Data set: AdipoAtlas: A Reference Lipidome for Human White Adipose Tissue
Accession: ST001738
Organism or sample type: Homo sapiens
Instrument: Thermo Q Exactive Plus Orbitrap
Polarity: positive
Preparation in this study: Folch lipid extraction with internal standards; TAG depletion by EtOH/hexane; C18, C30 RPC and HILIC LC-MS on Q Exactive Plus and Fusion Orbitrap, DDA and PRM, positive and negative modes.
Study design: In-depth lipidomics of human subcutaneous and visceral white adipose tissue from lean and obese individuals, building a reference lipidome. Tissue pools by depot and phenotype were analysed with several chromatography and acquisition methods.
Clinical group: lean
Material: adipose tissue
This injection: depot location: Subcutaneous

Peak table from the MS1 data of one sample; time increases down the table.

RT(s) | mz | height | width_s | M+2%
1210 | 922.785 | 3.8e7 | 27 | 22
1211 | 102.128 | 1.0e8 | 6 | -
1212 | 100.076 | 4.2e6 | 11 | -
1212 | 871.757 | 2.6e6 | 13 | -
1213 | 141.000 | 7.8e6 | 10 | -
1215 | 102.128 | 1.0e8 | 5 | -
1215 | 146.980 | 2.9e6 | 5 | -
1215 | 215.089 | 2.7e6 | 8 | -
1217 | 214.095 | 2.1e6 | 32 | -
1217 | 948.801 | 9.8e6 | 15 | 25
1217 | 146.980 | 3.2e6 | 6 | -
1218 | 102.128 | 1.0e8 | 2 | -
1218 | 158.027 | 2.5e7 | 10 | -
1218 | 927.740 | 3.2e6 | 21 | -
1219 | 100.076 | 4.1e6 | 12 | -
1220 | 103.132 | 7.4e6 | 2 | -
1220 | 144.982 | 6.9e6 | 35 | -
1221 | 782.723 | 1.4e7 | 13 | 17
1222 | 102.128 | 1.1e8 | 3 | -
1222 | 215.089 | 2.4e6 | 4 | -
1222 | 103.956 | 2.0e6 | 25 | -
1223 | 214.084 | 2.4e6 | 17 | -
1224 | 813.694 | 2.5e6 | 15 | -
1224 | 216.096 | 2.0e6 | 137 | -
1226 | 893.699 | 9.4e6 | 53 | 20
1226 | 879.732 | 5.4e6 | 49 | 7
1227 | 141.000 | 7.6e6 | 3 | -
1228 | 808.739 | 5.7e7 | 15 | 16
1228 | 877.725 | 2.8e7 | 51 | -
1229 | 102.128 | 9.7e7 | 4 | -
1229 | 811.749 | 2.3e6 | 12 | -
1230 | 158.027 | 2.2e7 | 3 | -
1230 | 215.089 | 2.1e6 | 11 | -
1230 | 141.000 | 7.0e6 | 4 | -
1232 | 214.084 | 2.2e6 | 10 | -
1233 | 100.087 | 2.2e6 | 26 | -
1234 | 158.027 | 2.3e7 | 5 | -
1234 | 146.980 | 2.9e6 | 10 | -
1234 | 214.085 | 2.2e6 | 13 | -
1235 | 141.000 | 7.0e6 | 4 | -
1235 | 159.011 | 2.3e6 | 91 | -
1235 | 902.797 | 2.3e6 | 12 | -
1236 | 834.754 | 9.2e7 | 18 | 18
1236 | 144.982 | 6.3e6 | 9 | -
1237 | 839.710 | 4.1e6 | 34 | -
1237 | 102.128 | 9.8e7 | 12 | -
1237 | 100.076 | 4.4e6 | 30 | -
1238 | 215.089 | 2.2e6 | 3 | -
1238 | 141.000 | 7.5e6 | 3 | -
1240 | 158.027 | 2.1e7 | 5 | -
1240 | 214.084 | 2.1e6 | 8 | -
1241 | 103.132 | 7.2e6 | 3 | -
1241 | 141.000 | 6.6e6 | 2 | -
1242 | 144.982 | 5.8e6 | 7 | -
1243 | 102.128 | 1.0e8 | 3 | -
1243 | 146.980 | 3.1e6 | 6 | -
1243 | 911.788 | 2.5e6 | 26 | -
1243 | 872.814 | 2.0e6 | 6 | 17
1244 | 141.000 | 6.7e6 | 4 | -
1246 | 910.785 | 4.1e6 | 22 | -
1247 | 141.000 | 7.3e6 | 3 | -
1247 | 215.089 | 2.1e6 | 4 | -
1248 | 905.747 | 3.8e6 | 36 | -
1249 | 102.128 | 1.0e8 | 2 | -
1250 | 903.741 | 1.5e7 | 39 | -
1251 | 158.027 | 2.4e7 | 13 | -
1251 | 919.715 | 5.7e6 | 52 | -
1251 | 215.089 | 2.4e6 | 4 | -
1252 | 214.084 | 2.2e6 | 10 | -
1253 | 149.023 | 2.2e6 | 62 | -
1253 | 214.095 | 2.0e6 | 25 | -
1253 | 103.132 | 7.2e6 | 3 | -
1253 | 146.980 | 3.0e6 | 9 | -
1254 | 920.718 | 3.9e6 | 37 | -
1254 | 214.085 | 2.0e6 | 6 | -
1255 | 158.027 | 2.5e7 | 4 | -
1255 | 141.000 | 8.0e6 | 7 | -
1255 | 146.980 | 3.3e6 | 3 | -
1255 | 215.089 | 2.5e6 | 9 | -
1255 | 103.956 | 2.0e6 | 21 | -
1256 | 214.084 | 2.0e6 | 6 | -
1257 | 141.000 | 7.3e6 | 4 | -
1258 | 144.982 | 7.3e6 | 4 | -
1258 | 146.980 | 3.2e6 | 4 | -
1259 | 158.027 | 2.4e7 | 3 | -
1260 | 144.982 | 6.7e6 | 3 | -
1261 | 158.027 | 2.6e7 | 7 | -
1262 | 796.739 | 5.4e6 | 14 | -
1262 | 881.699 | 2.6e6 | 27 | -
1263 | 215.089 | 2.2e6 | 4 | -
1263 | 214.084 | 2.1e6 | 15 | -
1263 | 860.770 | 8.3e7 | 16 | 19
1263 | 896.770 | 1.2e7 | 14 | -
1263 | 865.725 | 7.1e6 | 24 | 20
1264 | 141.000 | 8.0e6 | 3 | -
1264 | 797.742 | 3.6e6 | 13 | -
1265 | 149.023 | 2.1e6 | 11 | -
1266 | 102.128 | 1.1e8 | 3 | -
1267 | 927.741 | 6.5e6 | 18 | -
1267 | 922.785 | 5.5e7 | 15 | -
1267 | 102.530 | 2.6e6 | 7 | -
1268 | 141.000 | 7.7e6 | 8 | -
1268 | 215.089 | 2.3e6 | 5 | -
1269 | 158.027 | 2.3e7 | 4 | -
1269 | 888.792 | 6.8e6 | 18 | -
1269 | 928.744 | 4.2e6 | 18 | -
1269 | 943.715 | 2.7e6 | 19 | -
1270 | 948.801 | 1.5e7 | 16 | 23
1271 | 199.189 | 2.1e6 | 77 | -
1271 | 886.786 | 3.4e7 | 21 | -
1273 | 214.084 | 2.3e6 | 8 | -
1274 | 158.027 | 2.5e7 | 3 | -
1274 | 891.741 | 3.4e6 | 20 | -
1274 | 215.089 | 2.4e6 | 5 | -
1274 | 146.980 | 3.7e6 | 9 | -
1275 | 141.000 | 7.5e6 | 6 | -
1275 | 149.023 | 2.2e6 | 6 | -
1276 | 226.951 | 2.1e6 | 35 | -
1276 | 144.982 | 8.2e6 | 10 | -
1277 | 198.185 | 1.4e7 | 102 | -
1277 | 100.076 | 4.4e6 | 19 | -
1277 | 214.084 | 2.4e6 | 9 | -
1278 | 216.085 | 1.4e7 | 105 | -
1279 | 929.757 | 4.9e6 | 21 | 27
1280 | 214.095 | 2.2e6 | 30 | -
1281 | 141.000 | 7.9e6 | 4 | -
1281 | 945.731 | 2.0e6 | 20 | 34
1281 | 215.089 | 2.5e6 | 7 | -
1281 | 103.956 | 2.2e6 | 10 | -
1282 | 158.027 | 2.5e7 | 5 | -
1282 | 146.980 | 4.0e6 | 5 | -
1283 | 144.982 | 8.4e6 | 8 | -
1283 | 146.980 | 3.9e6 | 14 | -
1284 | 158.027 | 2.5e7 | 2 | -
1284 | 817.668 | 3.3e6 | 9 | -
1284 | 801.694 | 9.0e6 | 9 | -
1287 | 102.128 | 8.9e7 | 6 | -
1288 | 214.085 | 1.9e6 | 14 | -
1289 | 843.683 | 7.9e6 | 11 | 17
1289 | 523.472 | 7.8e6 | 10 | -
1289 | 827.709 | 2.1e7 | 13 | 19
1290 | 205.686 | 2.2e6 | 5 | -
1290 | 214.085 | 2.1e6 | 9 | -
1290 | 822.807 | 2.4e6 | 9 | 35
1291 | 826.766 | 4.9e6 | 13 | -
1293 | 215.089 | 2.1e6 | 8 | -
1294 | 848.809 | 3.6e6 | 6 | -
1296 | 158.027 | 2.0e7 | 5 | -
1296 | 848.811 | 5.0e6 | 6 | -
1297 | 549.488 | 7.5e6 | 20 | 8
1297 | 577.519 | 2.7e6 | 21 | -
1298 | 158.027 | 1.8e7 | 3 | -
1299 | 869.699 | 5.9e6 | 30 | -
1300 | 853.725 | 2.2e7 | 31 | 19
1300 | 212.190 | 3.2e6 | 16 | -
1302 | 848.715 | 2.5e6 | 18 | -
1303 | 158.027 | 1.7e7 | 6 | -
1303 | 874.826 | 3.2e6 | 13 | -
1304 | 848.804 | 4.1e6 | 4 | -
1307 | 575.503 | 4.6e6 | 31 | -
1307 | 875.833 | 2.6e6 | 24 | -
1308 | 102.128 | 4.1e7 | 5 | -
1309 | 158.027 | 2.0e7 | 3 | -
1310 | 102.128 | 4.2e7 | 2 | -
1310 | 927.810 | 5.0e6 | 13 | -
1312 | 158.027 | 2.0e7 | 6 | -
1312 | 141.000 | 6.7e6 | 25 | -
1313 | 924.801 | 9.3e7 | 16 | 22
1313 | 929.756 | 3.8e6 | 12 | 27
1313 | 102.866 | 2.7e6 | 15 | -
1313 | 102.754 | 4.3e6 | 14 | -
1314 | 100.076 | 3.4e6 | 10 | -
1314 | 215.089 | 2.0e6 | 19 | -
1314 | 102.128 | 5.7e7 | 4 | -
1317 | 848.736 | 2.0e6 | 2 | -
1317 | 950.817 | 2.2e7 | 11 | 22
1318 | 102.128 | 6.2e7 | 6 | -
1319 | 158.027 | 2.1e7 | 5 | -
1321 | 102.128 | 5.8e7 | 6 | -
1321 | 158.027 | 1.9e7 | 3 | -
1323 | 810.754 | 9.2e6 | 16 | -
1323 | 896.718 | 4.1e6 | 49 | -
1324 | 218.694 | 2.7e6 | 5 | -
1325 | 158.027 | 1.8e7 | 4 | -
1325 | 895.714 | 6.9e6 | 49 | -
1326 | 218.694 | 3.2e6 | 3 | -
1327 | 100.087 | 4.3e6 | 4 | -
1328 | 158.027 | 1.8e7 | 6 | -
1328 | 880.744 | 1.7e7 | 38 | -
1328 | 100.199 | 8.7e6 | 4 | -
1328 | 218.694 | 3.3e6 | 5 | -
1328 | 218.945 | 1.9e6 | 24 | -
1330 | 879.741 | 2.7e7 | 40 | -
1330 | 100.199 | 1.6e7 | 6 | -
1330 | 100.198 | 6.2e6 | 2 | -
1330 | 874.822 | 4.1e6 | 11 | -
1330 | 900.846 | 2.8e6 | 4 | -
1331 | 100.087 | 2.4e7 | 13 | -
1331 | 100.310 | 5.6e6 | 6 | -
1331 | 874.750 | 3.8e6 | 12 | -
